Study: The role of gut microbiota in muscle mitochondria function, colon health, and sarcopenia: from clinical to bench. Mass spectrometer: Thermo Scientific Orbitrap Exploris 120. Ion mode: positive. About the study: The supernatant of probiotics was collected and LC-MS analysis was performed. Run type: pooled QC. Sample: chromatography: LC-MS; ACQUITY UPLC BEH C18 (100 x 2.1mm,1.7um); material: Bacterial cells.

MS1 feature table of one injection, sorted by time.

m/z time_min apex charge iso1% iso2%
433.2 2.91 1.6e6 - - -
714.4 2.91 1.5e6 1 47 -
287.2 2.91 1.4e6 - - -
171.1 2.91 1.2e6 - - -
233.2 2.91 1.1e6 - - -
1138.5 2.91 9.8e5 1 69 -
501.3 2.91 8.4e5 - - -
430.3 2.91 8.0e5 - - -
122.3 2.91 7.1e5 - - -
169.1 2.91 6.9e5 - - -
670.4 2.91 6.1e5 - - -
852.5 2.91 4.6e5 - - -
804.5 2.91 4.4e5 - - -
330.2 2.92 4.5e6 - - -
116.1 2.92 3.5e6 - - -
315.2 2.92 2.9e6 - - -
349.2 2.92 1.7e6 - - -
561.8 2.93 2.6e6 1 12 -
561.3 2.93 2.4e6 - - -
562.3 2.93 2.4e6 - - -
143.1 2.93 1.9e6 1 11 -
255.1 2.93 1.3e6 - - -
202.1 2.93 9.8e5 - - -
407.2 2.93 9.3e5 - - -
211.1 2.93 8.9e5 - - -
416.3 2.93 5.8e5 - - -
320.2 2.94 5.0e6 1 16 -
295.2 2.94 3.3e6 1 18 -
587.3 2.94 2.2e6 - - -
312.2 2.94 1.8e6 - - -
298.1 2.94 1.7e6 - - -
188.2 2.94 1.3e6 - - -
238.2 2.94 1.3e6 - - -
203.1 2.94 1.0e6 - - -
492.3 2.94 9.9e5 - - -
474.3 2.94 8.0e5 - - -
224.1 2.94 7.9e5 - - -
609.3 2.94 7.8e5 - - -
398.2 2.94 7.0e5 - - -
450.2 2.94 5.8e5 - - -
